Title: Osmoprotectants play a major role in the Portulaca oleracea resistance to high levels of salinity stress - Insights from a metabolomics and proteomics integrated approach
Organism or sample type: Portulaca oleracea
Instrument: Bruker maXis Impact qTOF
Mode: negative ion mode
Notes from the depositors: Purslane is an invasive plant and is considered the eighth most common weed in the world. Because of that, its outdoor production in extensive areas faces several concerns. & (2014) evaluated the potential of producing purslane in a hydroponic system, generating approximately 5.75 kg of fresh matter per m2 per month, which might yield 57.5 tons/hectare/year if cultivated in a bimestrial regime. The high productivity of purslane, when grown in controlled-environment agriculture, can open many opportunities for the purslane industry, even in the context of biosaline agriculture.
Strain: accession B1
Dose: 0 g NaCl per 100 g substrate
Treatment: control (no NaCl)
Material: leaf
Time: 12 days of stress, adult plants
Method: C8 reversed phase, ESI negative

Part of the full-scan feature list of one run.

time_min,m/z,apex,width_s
16.26,157.0,5.2e2,2
16.27,434.3,6.7e2,4
16.29,327.2,7.3e2,3
16.29,323.2,1.0e3,17
16.30,145.9,7.9e2,16
16.31,265.1,7.7e2,3
16.31,367.3,8.3e2,4
16.34,316.9,6.5e2,2
16.34,379.2,1.2e3,31
16.34,103.0,6.0e2,3
16.35,312.2,1.1e3,67
16.35,501.2,5.4e2,3
16.38,181.0,1.2e3,62
16.39,421.2,5.6e2,3
16.43,265.1,6.6e2,6
16.48,441.3,5.4e2,4
16.50,157.0,7.0e2,6
16.50,407.2,1.4e3,62
16.55,265.1,7.1e2,8
16.59,293.2,6.0e2,2
16.60,393.2,3.0e3,24
16.61,165.0,1.2e3,36
16.62,321.1,4.9e3,137
16.64,569.2,1.1e3,12
16.64,100.9,7.0e2,2
16.65,518.2,6.1e2,3
16.67,491.2,7.6e2,8
16.71,517.2,1.6e3,9
16.71,121.0,7.3e2,14
16.71,433.3,6.7e4,8
16.71,501.2,1.0e4,9
16.75,100.9,8.9e2,4
16.78,326.2,5.8e3,20
16.80,100.9,8.4e2,2
16.81,325.2,3.6e4,25
16.81,297.2,2.1e3,87
16.86,326.2,5.4e3,7
16.86,121.0,6.3e2,3
16.86,383.1,6.4e2,2
16.87,265.1,1.4e3,13
16.90,113.0,9.4e3,9
16.90,393.2,5.8e3,17
16.91,461.2,7.8e2,14
16.92,157.0,1.1e3,13
16.93,529.1,7.0e2,5
16.93,306.9,7.3e2,6
16.94,238.9,7.8e2,5
16.95,394.2,1.1e3,17
16.96,316.9,4.5e3,6
16.96,384.9,2.0e3,6
16.96,452.9,1.1e3,5
16.98,249.0,7.7e3,8
16.98,468.9,1.6e3,4
16.98,484.9,1.0e3,6
16.99,181.0,3.3e3,11
17.00,400.9,2.1e3,6
17.00,113.0,1.8e4,11
17.01,552.9,5.8e2,4
17.01,332.9,3.4e3,7
17.01,500.8,9.3e2,3
17.02,416.9,1.4e3,6
17.02,103.0,1.2e3,13
17.02,145.9,5.9e2,5
17.03,280.9,1.8e3,5
17.03,196.9,1.4e3,6
17.03,364.9,1.2e3,5
17.03,129.0,3.0e3,6
17.03,348.9,2.6e3,5
17.03,84.0,7.8e2,5
17.04,264.9,3.7e3,6
17.04,432.9,1.1e3,4
17.04,254.9,6.9e2,3
17.07,379.2,1.1e3,21
17.07,394.2,8.8e2,3
17.08,333.1,1.7e3,2
17.08,409.1,1.4e3,8
17.09,325.2,3.6e4,2
17.09,311.2,6.1e3,3
17.09,339.2,5.4e3,3
17.09,297.1,4.0e3,2
17.09,130.0,1.8e3,12
17.09,327.2,1.7e3,3
17.09,277.1,9.5e2,3
17.10,265.1,1.4e4,2
17.10,113.9,9.5e2,6
17.11,90.9,2.2e3,2
17.11,146.9,1.8e3,3
17.11,330.8,1.3e3,2
17.11,134.9,1.3e3,2
17.11,187.9,1.2e3,4
17.11,182.9,1.1e3,10
17.11,323.9,1.0e3,2
17.11,92.9,9.4e2,3
17.11,340.9,7.2e3,2
17.11,192.9,4.4e3,2
17.11,342.9,4.1e3,2
17.11,344.9,1.8e3,2
17.11,194.9,1.7e3,2
17.11,322.9,1.2e3,2
17.11,490.8,1.2e3,1
17.11,189.9,1.1e3,3
17.11,488.8,8.9e2,1
17.12,337.9,9.5e2,1
17.12,235.9,7.5e2,1
17.12,148.9,7.1e2,2
17.12,338.9,1.7e3,4
17.12,175.0,1.5e3,3
17.14,179.0,8.2e2,3
17.20,172.9,7.6e2,4
17.21,170.9,1.1e3,7
17.21,102.9,1.2e3,31
17.21,197.9,7.2e2,7
17.22,180.9,2.2e3,11
17.22,326.8,1.2e3,9
17.24,336.9,2.4e3,6
17.26,353.8,7.0e2,3
17.26,262.9,7.0e2,3
17.27,146.9,2.7e3,9
17.27,190.9,5.1e3,11
17.27,498.8,9.4e2,4
17.27,317.9,8.5e2,4
17.28,171.9,1.3e3,7
17.28,235.9,1.3e3,3
17.28,469.8,7.2e2,2
17.30,170.9,9.6e2,3
17.31,207.9,1.2e3,10
17.31,161.9,1.0e3,2
17.31,172.9,5.5e2,3
17.31,160.8,1.9e3,2
17.31,157.9,1.6e3,3
17.31,162.8,1.6e3,2
17.31,197.8,1.5e3,1
17.31,195.8,1.0e3,1
17.32,205.8,9.5e2,2
17.32,125.9,7.6e2,2
17.36,225.9,6.6e2,8
17.37,115.9,2.2e3,3
17.37,144.9,1.7e3,4
17.37,99.9,7.5e2,3
17.38,116.9,6.0e3,4
17.41,103.9,1.2e3,24
17.42,469.8,1.3e3,18
17.46,453.8,7.4e2,8
17.47,171.9,9.9e2,10
17.48,498.8,1.8e3,19
17.48,190.9,4.8e3,27
17.49,352.9,2.0e3,26
17.49,326.8,1.1e3,16
17.50,317.9,7.2e2,11
17.52,336.9,2.9e3,18
17.55,307.9,1.9e3,28
17.59,262.9,9.2e2,23
17.62,453.8,8.4e2,5
17.64,171.9,6.4e2,2
17.68,235.9,2.0e3,48
17.78,225.9,5.8e2,3
17.80,262.9,5.8e2,6
17.88,207.0,6.2e2,6
17.88,146.9,1.3e3,18
17.88,498.8,5.5e2,2
18.07,113.0,7.1e2,3
18.67,146.9,7.5e2,4
18.93,235.9,6.5e2,3
18.95,146.9,5.4e2,2
19.12,190.9,7.6e2,10
19.27,235.9,7.7e2,2
19.37,235.9,6.3e2,5
19.38,190.9,6.4e2,6
